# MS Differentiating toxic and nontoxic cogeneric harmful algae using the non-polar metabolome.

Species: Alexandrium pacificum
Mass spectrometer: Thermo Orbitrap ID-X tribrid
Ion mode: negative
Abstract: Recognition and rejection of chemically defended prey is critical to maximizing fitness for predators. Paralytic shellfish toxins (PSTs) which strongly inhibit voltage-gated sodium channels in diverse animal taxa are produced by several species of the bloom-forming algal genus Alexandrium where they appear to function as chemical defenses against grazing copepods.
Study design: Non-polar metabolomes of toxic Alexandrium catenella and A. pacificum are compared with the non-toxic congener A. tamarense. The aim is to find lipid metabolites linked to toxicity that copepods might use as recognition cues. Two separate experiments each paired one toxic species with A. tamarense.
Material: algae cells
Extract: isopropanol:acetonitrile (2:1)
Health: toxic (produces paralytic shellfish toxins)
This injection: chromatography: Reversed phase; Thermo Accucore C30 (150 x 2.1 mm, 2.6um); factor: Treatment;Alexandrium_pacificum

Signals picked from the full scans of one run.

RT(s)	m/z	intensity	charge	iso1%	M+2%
191	481.427	4.5e5	1	29	-
191	577.483	3.9e5	-	-	-
191	733.574	2.4e5	1	58	90
191	299.099	2.4e5	-	-	-
191	521.459	2.3e5	-	-	-
191	620.489	2.0e5	-	-	-
191	1365.976	1.9e5	-	-	-
191	511.438	1.9e5	-	-	-
192	981.580	4.9e5	1	71	-
192	600.430	4.4e5	1	38	-
192	807.482	3.7e5	1	58	41
192	1143.633	3.4e5	1	76	30
192	656.466	2.3e5	-	-	-
192	638.446	2.0e5	1	37	-
192	885.499	4.5e5	1	64	21
192	1635.064	3.8e5	1	80	53
192	877.216	3.1e5	1	78	55
192	766.483	2.7e5	-	-	-
192	1111.589	1.8e5	1	61	-
193	1689.109	3.5e5	1	140	73
194	1915.198	3.6e5	1	128	79
194	772.558	2.0e5	-	-	-
194	984.582	5.7e5	1	79	20
194	837.516	5.6e5	1	53	16
194	906.567	4.5e5	1	50	31
194	1065.271	2.2e5	1	39	-
195	931.564	4.4e5	1	60	20
195	828.548	4.1e5	1	40	-
195	731.558	3.5e5	1	44	-
195	832.512	2.0e5	1	60	-
196	788.486	5.2e5	-	-	-
196	691.588	2.2e5	-	-	-
196	751.467	1.9e5	1	50	-
196	740.532	1.7e5	1	66	-
196	691.455	9.0e5	1	36	-
196	1688.161	6.7e5	1	123	61
196	523.474	6.4e5	1	41	-
196	693.567	2.5e5	-	-	-
196	637.577	2.3e5	-	-	-
196	662.464	1.7e5	-	-	-
196	581.397	1.7e5	-	-	-
196	705.604	1.5e5	-	-	-
196	640.560	1.4e5	-	-	-
197	753.471	7.9e5	1	42	23
197	651.557	6.4e5	1	39	-
197	935.514	4.4e5	-	-	-
197	739.479	3.0e5	1	59	-
197	833.553	2.5e5	1	46	-
197	723.542	2.2e5	1	64	-
197	493.463	2.1e5	1	39	-
197	709.599	1.8e5	-	-	-
197	765.625	1.6e5	1	57	-
197	702.472	1.4e5	-	-	-
197	839.498	8.9e5	1	48	-
197	1588.129	8.2e5	1	133	63
197	686.477	5.7e5	1	40	31
197	1639.093	5.1e5	1	84	50
197	1034.525	3.5e5	1	93	23
197	806.535	3.2e5	1	62	-
197	706.475	2.1e5	-	-	-
197	680.591	1.9e5	-	-	-
197	751.609	1.6e5	-	-	-
197	633.546	1.5e5	-	-	-
197	679.479	1.5e5	-	-	-
198	715.479	4.4e5	1	51	-
198	663.448	2.7e5	-	-	-
198	931.688	2.6e5	-	-	-
198	737.630	2.2e5	-	-	-
198	716.532	6.6e5	1	39	-
198	884.551	5.2e5	1	69	23
198	1422.992	5.0e5	1	97	39
198	649.468	3.6e5	1	41	-
198	495.443	3.5e5	1	34	-
198	523.438	3.0e5	1	30	-
198	688.462	2.8e5	-	-	-
198	575.504	2.7e5	1	45	-
198	1257.856	2.5e5	1	99	38
198	707.468	1.6e5	-	-	-
199	453.395	8.8e5	1	33	-
199	579.499	6.8e5	1	38	-
199	779.487	5.7e5	1	54	15
199	705.471	4.5e5	-	-	-
199	760.558	3.0e5	1	60	-
199	423.385	2.9e5	-	-	-
199	634.505	2.5e5	1	39	-
199	605.515	2.0e5	-	-	-
200	493.427	6.7e5	1	45	-
200	694.437	6.6e5	-	-	-
200	985.519	5.8e5	1	78	29
200	637.541	4.9e5	1	44	-
200	831.538	4.7e5	1	60	-
200	723.484	3.5e5	1	54	-
200	684.484	3.0e5	1	50	-
200	853.580	2.9e5	1	59	-
200	745.467	2.7e5	1	37	-
200	355.321	2.5e5	-	-	-
200	729.471	2.5e5	1	45	-
200	639.557	2.2e5	-	-	-
200	664.516	2.2e5	-	-	-
200	623.525	2.2e5	-	-	-
200	735.615	2.1e5	-	-	-
200	737.594	1.9e5	1	74	-
200	671.510	1.6e5	-	-	-
200	934.627	1.6e5	-	-	-
200	765.589	1.4e5	-	-	-
200	641.398	1.4e5	-	-	-
200	607.530	8.1e5	1	33	-
200	757.312	5.7e5	1	41	20
200	563.504	4.9e5	1	51	-
200	679.588	4.4e5	-	-	-
200	803.318	3.2e5	1	46	-
200	535.474	3.2e5	1	40	-
200	999.534	3.1e5	1	69	-
200	551.469	3.1e5	-	-	-
200	748.498	3.0e5	1	66	-
200	605.551	2.9e5	-	-	-
200	682.526	2.8e5	1	52	-
200	727.515	2.5e5	-	-	-
200	293.176	2.3e5	-	-	-
200	173.435	2.3e5	-	-	-
200	706.511	2.3e5	-	-	-
200	663.557	2.2e5	-	-	-
200	699.484	1.8e5	-	-	-
200	738.449	1.8e5	-	-	-
200	623.562	1.8e5	-	-	-
200	532.365	1.6e5	-	-	-
200	766.407	1.5e5	-	-	-
200	607.494	1.5e5	-	-	-
201	821.553	8.5e5	1	44	-
201	815.499	7.0e5	1	42	-
201	670.482	3.6e5	1	41	-
201	794.488	2.6e5	-	-	-
201	749.594	2.1e5	-	-	-
201	741.471	2.0e5	1	73	-
201	714.471	2.0e5	-	-	-
201	1048.541	2.0e5	1	73	-
201	721.599	1.9e5	1	54	-
201	749.630	1.7e5	1	58	-
201	765.404	1.7e5	-	-	-
201	663.593	1.7e5	-	-	-
201	911.514	1.6e5	-	-	-
201	423.007	1.5e5	-	-	-
201	890.600	3.2e5	1	57	40
201	1001.513	2.7e5	1	66	-
201	345.104	1.4e5	-	-	-
202	955.564	4.8e5	1	59	-
202	755.487	1.9e5	1	61	-
202	781.457	1.5e5	-	-	-
202	819.538	9.0e5	1	44	-
202	643.479	8.3e5	1	37	-
202	653.572	3.1e5	1	52	-
202	664.479	2.3e5	-	-	-
202	726.503	1.8e5	-	-	-
202	621.437	1.7e5	-	-	-
202	1063.888	1.5e5	-	-	-
202	638.581	1.5e5	-	-	-
203	984.839	7.9e5	1	74	23
203	981.580	2.9e5	1	56	-
203	299.099	2.7e5	-	-	-
203	591.535	2.3e5	-	-	-
203	855.487	2.0e5	1	44	-
203	874.605	1.8e5	-	-	-
203	341.004	1.7e5	-	-	-
203	545.423	1.6e5	-	-	-
203	291.008	1.4e5	-	-	-
203	693.495	6.7e5	1	40	-
203	993.664	3.0e5	1	51	-
203	807.461	1.7e5	-	-	-
203	775.506	1.6e5	-	-	-
203	156.981	1.6e5	-	-	-
203	1183.908	1.5e5	-	-	-
203	1095.633	1.5e5	-	-	-
204	652.479	6.8e5	1	42	16
204	827.786	5.6e5	1	61	33
204	458.397	3.5e5	-	-	-
204	159.975	3.4e5	-	-	-
204	619.530	2.8e5	1	41	-
204	609.473	2.7e5	1	36	-
204	622.549	2.7e5	-	-	-
204	623.435	2.6e5	-	-	-
204	677.572	2.5e5	-	-	-
204	551.506	2.4e5	1	42	-
204	589.520	2.1e5	-	-	-
204	259.002	1.5e5	-	-	-
204	425.400	1.4e5	-	-	-
205	675.484	4.7e5	1	46	-
205	949.535	4.1e5	1	56	-
205	683.420	4.1e5	1	34	-
205	842.579	3.6e5	1	56	-
205	725.500	3.5e5	-	-	-
205	791.543	3.1e5	1	60	-
205	793.511	2.9e5	-	-	-
205	505.464	2.3e5	-	-	-
205	509.395	2.3e5	-	-	-
205	805.558	2.1e5	1	66	-
205	1006.578	1.8e5	-	-	-
205	871.519	1.6e5	-	-	-
205	707.510	1.6e5	-	-	-
205	676.448	1.5e5	-	-	-
205	689.463	8.9e5	1	39	-
